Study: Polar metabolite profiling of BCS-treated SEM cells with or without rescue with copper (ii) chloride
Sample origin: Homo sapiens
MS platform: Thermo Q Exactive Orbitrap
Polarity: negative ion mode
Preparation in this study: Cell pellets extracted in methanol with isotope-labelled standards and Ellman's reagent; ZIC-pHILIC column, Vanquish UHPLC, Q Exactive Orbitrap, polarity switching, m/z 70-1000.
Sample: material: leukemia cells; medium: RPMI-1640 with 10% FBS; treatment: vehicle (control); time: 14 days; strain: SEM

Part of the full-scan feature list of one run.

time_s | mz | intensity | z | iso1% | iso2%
351 | 176.984 | 1.8e6 | - | - | -
353 | 229.036 | 1.1e6 | - | - | -
354 | 212.018 | 8.9e5 | - | - | -
354 | 395.762 | 8.6e5 | - | - | -
354 | 378.970 | 8.5e5 | - | - | -
354 | 306.844 | 7.4e5 | - | - | -
356 | 80.965 | 1.4e6 | - | - | -
357 | 199.170 | 8.8e5 | - | - | -
357 | 152.985 | 8.5e5 | - | - | -
357 | 139.998 | 8.3e5 | - | - | -
357 | 170.992 | 5.2e5 | - | - | -
359 | 183.988 | 1.0e6 | - | - | -
359 | 416.947 | 8.9e5 | - | - | -
359 | 166.054 | 8.7e5 | - | - | -
359 | 369.003 | 5.9e5 | - | - | -
359 | 256.237 | 5.9e5 | - | - | -
359 | 122.025 | 5.2e5 | - | - | -
359 | 255.982 | 3.0e5 | - | - | -
360 | 258.091 | 1.1e6 | - | - | -
360 | 91.022 | 9.2e5 | - | - | -
360 | 283.264 | 8.8e5 | - | - | -
360 | 139.005 | 8.2e5 | - | - | -
360 | 398.803 | 7.7e5 | - | - | -
360 | 776.963 | 7.0e5 | - | - | -
360 | 165.041 | 5.8e5 | - | - | -
360 | 795.939 | 5.5e5 | - | - | -
362 | 257.869 | 7.1e5 | - | - | -
362 | 71.014 | 5.5e5 | - | - | -
362 | 286.920 | 5.5e5 | - | - | -
362 | 155.976 | 4.6e5 | - | - | -
362 | 396.174 | 3.3e5 | - | - | -
362 | 306.841 | 2.5e5 | - | - | -
363 | 101.061 | 5.6e5 | - | - | -
363 | 241.036 | 3.5e5 | - | - | -
363 | 288.917 | 2.4e5 | - | - | -
364 | 626.955 | 3.5e5 | - | - | -
365 | 395.000 | 1.5e6 | - | - | -
365 | 143.108 | 1.5e6 | - | - | -
365 | 145.014 | 1.1e6 | - | - | -
365 | 197.481 | 4.0e5 | - | - | -
365 | 395.756 | 3.2e5 | - | - | -
365 | 73.029 | 2.2e5 | - | - | -
366 | 153.992 | 8.9e5 | - | - | -
366 | 123.009 | 6.3e5 | - | - | -
366 | 398.809 | 5.7e5 | - | - | -
366 | 391.177 | 5.5e5 | - | - | -
368 | 426.938 | 1.4e6 | - | - | -
368 | 171.067 | 3.6e5 | - | - | -
368 | 88.106 | 2.8e5 | - | - | -
368 | 627.950 | 2.7e5 | - | - | -
368 | 275.996 | 2.3e5 | - | - | -
368 | 233.155 | 2.1e5 | - | - | -
368 | 417.949 | 1.7e5 | - | - | -
369 | 625.952 | 9.8e5 | - | - | -
369 | 84.332 | 4.4e5 | - | - | -
369 | 472.943 | 3.5e5 | - | - | -
369 | 199.991 | 3.5e5 | - | - | -
369 | 76.970 | 3.3e5 | - | - | -
370 | 394.765 | 7.2e5 | - | - | -
370 | 343.968 | 1.7e5 | - | - | -
371 | 395.181 | 6.2e5 | - | - | -
371 | 154.996 | 4.0e5 | - | - | -
371 | 264.160 | 3.4e5 | - | - | -
371 | 237.124 | 2.2e5 | - | - | -
371 | 259.046 | 1.8e5 | - | - | -
371 | 277.944 | 1.4e5 | - | - | -
372 | 828.897 | 3.4e5 | - | - | -
372 | 90.028 | 2.9e5 | - | - | -
372 | 99.008 | 2.1e5 | - | - | -
372 | 189.992 | 1.7e5 | - | - | -
373 | 395.050 | 4.2e5 | - | - | -
373 | 606.054 | 1.8e5 | - | - | -
373 | 157.123 | 1.8e6 | - | - | -
373 | 239.060 | 3.5e5 | - | - | -
373 | 257.873 | 3.0e5 | - | - | -
373 | 284.268 | 1.6e5 | - | - | -
375 | 813.927 | 9.4e5 | 1 | 52 | -
375 | 273.005 | 5.3e5 | - | - | -
375 | 277.145 | 2.6e5 | - | - | -
375 | 241.217 | 2.4e5 | - | - | -
375 | 131.035 | 1.4e5 | - | - | -
376 | 135.030 | 2.1e5 | - | - | -
376 | 359.062 | 1.4e5 | - | - | -
378 | 125.024 | 4.3e5 | - | - | -
378 | 391.179 | 3.2e5 | - | - | -
378 | 212.002 | 2.6e5 | - | - | -
378 | 428.934 | 2.5e5 | - | - | -
378 | 280.983 | 2.3e5 | - | - | -
378 | 185.082 | 2.2e5 | - | - | -
378 | 177.092 | 1.8e5 | - | - | -
378 | 84.444 | 1.8e5 | - | - | -
379 | 460.901 | 3.6e5 | - | - | -
379 | 459.906 | 1.5e5 | - | - | -
379 | 121.029 | 1.6e6 | - | - | -
379 | 353.007 | 7.9e5 | - | - | -
379 | 321.001 | 3.3e5 | - | - | -
379 | 98.025 | 1.8e5 | - | - | -
379 | 204.979 | 1.4e5 | - | - | -
379 | 80.780 | 1.1e5 | - | - | -
380 | 367.991 | 1.0e5 | - | - | -
